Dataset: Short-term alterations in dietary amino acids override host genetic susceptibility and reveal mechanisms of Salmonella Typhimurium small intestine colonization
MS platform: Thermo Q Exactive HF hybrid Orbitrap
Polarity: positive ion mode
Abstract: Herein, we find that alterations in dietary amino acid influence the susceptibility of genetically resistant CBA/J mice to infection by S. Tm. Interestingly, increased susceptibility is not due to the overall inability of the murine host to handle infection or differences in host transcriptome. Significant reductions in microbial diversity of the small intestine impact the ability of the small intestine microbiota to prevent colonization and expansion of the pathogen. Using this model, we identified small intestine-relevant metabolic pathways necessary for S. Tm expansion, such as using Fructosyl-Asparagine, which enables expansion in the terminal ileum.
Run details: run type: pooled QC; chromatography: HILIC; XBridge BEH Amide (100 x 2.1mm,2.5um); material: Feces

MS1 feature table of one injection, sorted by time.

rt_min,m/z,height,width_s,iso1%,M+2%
7.47,148.043,1.1e6,5,-,-
7.47,522.230,5.8e5,5,24,-
7.47,322.080,2.6e6,5,11,4
7.47,288.155,6.8e5,5,17,-
7.48,76.039,2.1e6,1,-,-
7.48,112.050,2.0e6,5,-,-
7.49,373.281,3.0e6,6,20,2
7.49,344.062,4.4e5,6,-,-
7.49,249.674,1.3e6,7,-,-
7.51,329.182,9.4e5,6,20,-
7.51,236.176,6.8e5,5,-,-
7.51,278.132,4.6e5,10,-,-
7.51,533.239,6.7e5,4,29,-
7.51,200.176,6.5e5,5,11,-
7.52,214.082,5.9e5,4,-,-
7.52,317.182,6.0e5,7,16,-
7.52,128.071,4.4e5,30,-,-
7.52,702.357,4.8e5,4,44,-
7.53,216.134,6.2e5,5,-,-
7.53,306.166,5.7e5,6,-,-
7.53,256.093,9.4e5,5,12,-
7.53,405.228,6.2e5,4,19,-
7.53,289.150,4.7e5,5,-,-
7.53,307.100,4.5e5,5,-,-
7.54,347.156,6.8e5,6,-,-
7.54,310.140,1.1e6,5,17,-
7.54,264.101,4.6e5,4,-,-
7.55,261.116,1.1e6,27,-,-
7.55,230.114,5.5e5,6,-,-
7.56,246.145,1.6e6,5,12,-
7.56,375.187,6.9e5,8,-,-
7.56,560.319,5.8e5,7,-,-
7.56,320.182,5.4e5,8,-,-
7.57,401.287,1.7e6,5,18,-
7.57,831.493,4.4e5,5,51,-
7.59,347.192,7.9e5,6,-,-
7.59,278.131,5.8e5,2,-,-
7.59,460.313,4.8e5,5,-,-
7.59,311.124,1.9e6,5,16,-
7.59,341.182,8.1e5,22,17,-
7.60,414.198,9.9e5,6,20,-
7.61,305.084,4.6e5,4,-,-
7.62,494.812,4.7e5,2,-,-
7.63,232.118,5.1e5,28,-,-
7.63,388.219,5.2e5,5,16,-
7.63,524.801,5.2e5,6,24,-
7.64,416.287,2.0e6,5,18,-
7.64,499.266,9.8e5,8,-,-
7.64,383.204,5.8e5,7,18,-
7.64,365.139,5.7e5,6,-,-
7.64,274.140,4.8e5,7,15,-
7.64,269.161,3.6e6,5,-,-
7.64,233.113,7.2e5,6,11,-
7.64,609.330,5.9e5,4,71,-
7.65,218.125,2.9e6,5,9,-
7.65,191.103,2.5e6,5,8,-
7.65,181.134,9.1e5,6,-,-
7.66,430.302,7.9e5,5,21,-
7.66,815.386,6.6e5,6,-,-
7.66,270.164,4.7e5,5,-,-
7.66,494.812,4.7e5,2,-,-
7.67,152.057,6.1e5,5,-,-
7.67,231.098,5.1e5,5,16,-
7.67,362.086,2.2e6,5,17,-
7.67,873.522,1.9e6,5,-,-
7.67,518.805,6.5e5,5,21,-
7.67,458.308,5.6e5,6,-,-
7.68,300.105,1.8e6,23,-,-
7.68,368.145,6.3e5,5,20,-
7.68,453.282,5.6e5,5,22,-
7.68,437.265,4.8e5,5,-,-
7.69,874.525,8.0e5,5,-,-
7.70,361.172,9.0e5,9,-,-
7.70,559.381,6.3e5,5,-,-
7.70,361.208,4.3e5,5,19,-
7.71,374.182,1.0e6,5,-,-
7.71,265.085,9.6e5,5,11,-
7.72,245.113,6.5e5,10,-,-
7.72,370.197,5.3e5,5,-,-
7.73,373.281,1.9e6,5,22,-
7.73,584.324,6.3e5,6,-,-
7.73,387.271,1.7e6,5,21,-
7.73,393.249,5.0e5,5,24,-
7.74,304.150,9.4e5,6,-,-
7.74,247.140,6.2e5,7,11,-
7.74,258.110,8.2e5,5,7,-
7.74,389.203,5.0e5,5,21,-
7.75,262.140,5.1e5,4,12,-
7.75,227.103,1.1e6,12,-,-
7.75,584.826,4.5e5,5,36,-
7.76,431.214,7.0e5,5,22,-
7.77,363.187,5.2e5,5,17,-
7.77,286.151,1.1e6,5,14,-
7.77,780.388,1.7e6,6,41,9
7.78,173.092,1.0e6,9,9,-
7.78,334.161,7.1e5,17,18,-
7.78,166.053,2.6e6,2,-,-
7.79,130.050,2.3e6,1,-,-
7.79,297.108,1.3e6,5,15,-
7.79,657.320,6.3e5,5,-,-
